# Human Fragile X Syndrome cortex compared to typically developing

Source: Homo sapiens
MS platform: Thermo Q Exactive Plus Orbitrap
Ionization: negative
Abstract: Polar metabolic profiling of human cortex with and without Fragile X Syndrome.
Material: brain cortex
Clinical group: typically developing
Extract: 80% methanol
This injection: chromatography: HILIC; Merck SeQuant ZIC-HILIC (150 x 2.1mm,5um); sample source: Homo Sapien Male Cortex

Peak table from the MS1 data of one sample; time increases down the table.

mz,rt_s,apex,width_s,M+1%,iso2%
202.073,935,9.4e4,7,-,-
189.078,935,8.9e4,19,-,-
173.046,935,8.8e4,7,-,-
161.046,935,8.7e4,23,-,-
146.035,935,8.4e4,7,-,-
164.046,935,8.4e4,7,-,-
133.040,935,8.2e4,9,-,-
144.056,935,8.2e4,7,-,-
198.078,935,7.4e4,9,-,-
146.071,935,7.0e4,10,-,-
150.030,935,6.7e4,7,-,-
214.073,935,6.3e4,7,-,-
116.024,935,6.2e4,7,-,-
228.089,935,6.0e4,4,-,-
138.066,935,6.0e4,10,-,-
135.055,935,5.6e4,16,-,-
174.066,935,5.6e4,7,-,-
184.062,935,5.5e4,9,-,-
158.046,935,5.3e4,7,-,-
216.089,935,5.1e4,9,-,-
188.057,935,5.1e4,6,-,-
156.056,935,5.1e4,13,-,-
190.073,935,5.0e4,10,-,-
178.061,935,4.7e4,9,-,-
134.071,935,4.7e4,6,-,-
113.034,935,4.6e4,29,-,-
140.045,935,4.6e4,9,-,-
159.030,935,4.6e4,6,-,-
196.062,935,4.5e4,7,-,-
172.051,935,4.5e4,7,-,-
191.057,935,4.4e4,9,-,-
200.093,935,4.3e4,6,-,-
193.072,935,4.2e4,10,-,-
114.018,935,4.1e4,38,-,-
120.019,935,4.1e4,7,-,-
89.013,935,4.1e4,7,-,-
210.078,935,4.0e4,7,-,-
232.084,935,3.8e4,4,-,-
151.062,935,3.8e4,9,-,-
166.053,941,3.3e5,10,-,-
94.992,941,2.0e5,4,-,-
121.028,943,2.9e5,22,-,-
140.965,943,9.8e4,152,-,-
143.107,946,2.8e5,6,-,-
129.091,947,2.0e5,39,13,-
88.039,949,2.7e5,39,-,-
116.070,950,2.7e5,25,-,-
117.927,950,2.0e5,16,-,-
131.035,950,9.0e4,6,-,-
78.958,951,2.0e5,31,-,-
96.968,953,1.9e5,12,-,-
94.992,954,2.4e5,13,-,-
145.051,959,3.0e5,9,-,-
122.035,959,2.8e5,6,-,-
148.051,959,2.6e5,10,-,-
94.992,959,2.5e5,6,-,-
131.035,959,2.2e5,4,-,-
157.051,959,1.5e5,9,-,-
162.066,959,1.1e5,9,-,-
93.008,959,1.0e5,6,-,-
107.024,959,1.0e5,9,-,-
189.077,959,9.5e4,9,-,-
187.062,959,9.2e4,9,-,-
149.046,959,8.0e4,10,-,-
186.078,959,7.2e4,12,-,-
177.077,959,7.1e4,9,-,-
202.073,959,7.1e4,9,-,-
164.046,959,7.1e4,9,-,-
120.019,959,6.1e4,6,-,-
144.056,959,5.9e4,7,-,-
99.019,959,5.9e4,12,-,-
166.061,959,5.5e4,6,-,-
138.030,959,4.8e4,7,-,-
146.071,959,4.5e4,31,-,-
135.030,959,4.4e4,6,-,-
139.050,959,3.9e4,9,-,-
135.055,959,3.7e4,16,-,-
143.107,962,3.1e5,10,-,-
131.035,962,8.3e4,4,-,-
90.970,963,1.9e5,19,-,-
94.992,965,2.5e5,6,-,-
143.107,966,2.7e5,9,-,-
128.034,968,2.3e5,6,-,-
125.899,968,1.6e5,6,-,-
179.055,968,1.6e5,6,-,-
130.050,968,9.1e4,6,-,-
146.045,968,7.2e4,6,-,-
145.061,968,5.3e4,6,-,-
201.077,968,5.3e4,9,-,-
242.176,968,5.0e4,3,-,-
178.933,968,4.1e4,19,-,-
166.053,969,3.6e5,31,-,-
131.035,970,1.5e5,6,-,-
172.062,970,5.2e4,19,-,-
173.046,970,5.2e4,12,-,-
198.078,970,4.4e4,10,-,-
146.035,970,4.3e4,13,-,-
78.958,972,1.8e5,7,-,-
128.034,973,1.8e5,6,-,-
88.039,975,2.7e5,15,-,-
143.107,975,2.6e5,6,-,-
94.992,975,2.5e5,10,-,-
131.035,979,1.1e5,9,-,-
116.024,979,3.8e4,18,-,-
133.013,981,3.7e4,7,-,-
143.107,982,2.3e5,6,-,-
78.958,982,1.6e5,9,-,-
